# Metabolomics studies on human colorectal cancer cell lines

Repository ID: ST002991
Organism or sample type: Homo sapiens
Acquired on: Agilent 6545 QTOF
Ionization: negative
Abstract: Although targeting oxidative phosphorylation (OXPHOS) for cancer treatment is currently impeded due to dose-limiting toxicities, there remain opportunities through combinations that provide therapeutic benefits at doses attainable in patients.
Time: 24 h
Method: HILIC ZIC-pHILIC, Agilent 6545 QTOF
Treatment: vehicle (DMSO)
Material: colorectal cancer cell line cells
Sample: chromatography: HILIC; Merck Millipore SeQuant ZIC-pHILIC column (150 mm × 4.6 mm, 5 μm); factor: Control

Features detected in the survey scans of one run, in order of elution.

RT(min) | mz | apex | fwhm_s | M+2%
16.14 | 87.045 | 5.2e3 | 20 | -
16.14 | 197.040 | 2.1e3 | 6 | -
16.14 | 370.868 | 2.0e3 | 19 | -
16.15 | 122.968 | 4.6e3 | 39 | -
16.15 | 169.098 | 2.1e3 | 18 | -
16.17 | 292.910 | 6.2e3 | 14 | -
16.17 | 234.940 | 4.0e3 | 16 | -
16.18 | 188.939 | 4.9e3 | 21 | -
16.18 | 115.920 | 4.8e3 | 31 | -
16.18 | 235.953 | 3.6e3 | 22 | -
16.18 | 274.880 | 2.7e3 | 15 | -
16.18 | 125.001 | 2.7e3 | 23 | -
16.19 | 411.087 | 2.7e3 | 16 | -
16.19 | 293.890 | 2.7e3 | 17 | -
16.19 | 391.907 | 2.7e3 | 18 | -
16.19 | 228.932 | 2.4e3 | 28 | -
16.20 | 313.951 | 5.5e3 | 22 | -
16.20 | 233.942 | 4.7e3 | 9 | -
16.20 | 189.047 | 2.3e3 | 6 | -
16.20 | 235.972 | 2.0e3 | 22 | -
16.20 | 188.956 | 2.0e3 | 39 | -
16.21 | 132.923 | 3.6e3 | 33 | -
16.21 | 181.044 | 3.0e3 | 14 | -
16.21 | 157.036 | 3.0e3 | 24 | -
16.21 | 157.051 | 2.4e3 | 31 | -
16.21 | 196.054 | 2.2e3 | 5 | -
16.21 | 430.972 | 2.1e3 | 127 | -
16.21 | 152.996 | 2.1e3 | 15 | -
16.22 | 319.099 | 3.1e3 | 21 | -
16.22 | 314.928 | 2.6e3 | 18 | -
16.22 | 336.919 | 2.0e3 | 11 | -
16.22 | 172.010 | 2.0e3 | 9 | -
16.23 | 218.067 | 5.0e3 | 24 | -
16.23 | 155.962 | 4.4e3 | 16 | -
16.23 | 238.978 | 3.3e3 | 147 | -
16.23 | 137.937 | 2.6e3 | 17 | -
16.23 | 259.920 | 2.1e3 | 18 | -
16.23 | 1006.998 | 2.0e3 | 131 | -
16.24 | 193.005 | 2.1e3 | 18 | -
16.24 | 494.991 | 2.1e3 | 14 | -
16.24 | 294.904 | 2.0e3 | 9 | -
16.26 | 155.947 | 8.2e3 | 18 | -
16.26 | 192.989 | 4.4e3 | 18 | -
16.26 | 256.114 | 2.4e3 | 21 | -
16.26 | 138.940 | 2.1e3 | 28 | -
16.26 | 242.100 | 2.1e3 | 10 | -
16.26 | 226.048 | 2.0e3 | 20 | -
16.27 | 173.974 | 8.4e3 | 19 | -
16.27 | 195.067 | 7.4e3 | 40 | -
16.27 | 256.095 | 4.5e3 | 21 | -
16.27 | 306.148 | 2.8e3 | 6 | -
16.27 | 257.935 | 2.6e3 | 3 | -
16.27 | 257.098 | 2.0e3 | 24 | -
16.28 | 197.022 | 4.4e3 | 18 | -
16.28 | 360.068 | 2.5e3 | 21 | -
16.29 | 218.085 | 2.5e3 | 20 | -
16.29 | 130.052 | 2.4e3 | 7 | -
16.30 | 560.898 | 7.4e3 | 22 | -
16.30 | 294.014 | 3.2e3 | 4 | -
16.30 | 148.991 | 2.3e3 | 22 | -
16.30 | 241.071 | 2.2e3 | 24 | -
16.31 | 111.001 | 2.7e3 | 49 | -
16.31 | 77.040 | 2.4e3 | 20 | -
16.32 | 189.034 | 3.7e3 | 41 | -
16.32 | 131.060 | 2.3e3 | 16 | -
16.33 | 143.035 | 4.4e3 | 7 | -
16.33 | 257.077 | 2.9e3 | 21 | -
16.33 | 140.033 | 2.7e3 | 19 | -
16.33 | 351.982 | 2.4e3 | 14 | -
16.33 | 122.047 | 2.0e3 | 22 | -
16.35 | 259.090 | 5.8e3 | 13 | -
16.35 | 298.989 | 3.2e3 | 19 | -
16.35 | 145.051 | 2.5e3 | 35 | -
16.35 | 370.015 | 2.3e3 | 16 | -
16.36 | 369.992 | 4.7e3 | 12 | -
16.36 | 259.110 | 3.4e3 | 11 | -
16.36 | 239.158 | 3.2e3 | 107 | -
16.36 | 104.012 | 2.6e3 | 59 | -
16.36 | 187.061 | 2.0e3 | 19 | -
16.37 | 120.054 | 6.2e3 | 53 | -
16.37 | 326.031 | 3.8e3 | 17 | -
16.37 | 196.028 | 2.8e3 | 20 | -
16.37 | 216.035 | 2.7e3 | 25 | -
16.37 | 326.051 | 2.1e3 | 5 | -
16.38 | 173.062 | 7.3e3 | 18 | -
16.38 | 180.059 | 3.0e3 | 18 | -
16.38 | 116.929 | 2.4e3 | 30 | -
16.38 | 166.070 | 2.0e3 | 26 | -
16.38 | 167.022 | 1.9e3 | 10 | -
16.39 | 339.902 | 5.3e3 | 52 | -
16.39 | 239.021 | 3.4e3 | 20 | -
16.39 | 340.075 | 2.0e3 | 24 | -
16.40 | 281.002 | 3.1e3 | 53 | -
16.41 | 131.047 | 5.0e3 | 16 | -
16.41 | 300.119 | 4.4e3 | 15 | -
16.41 | 300.138 | 2.5e3 | 5 | -
16.41 | 359.141 | 2.1e3 | 22 | -
16.41 | 221.012 | 2.0e3 | 37 | -
16.42 | 237.143 | 8.3e3 | 54 | -
16.42 | 353.078 | 4.8e3 | 37 | -
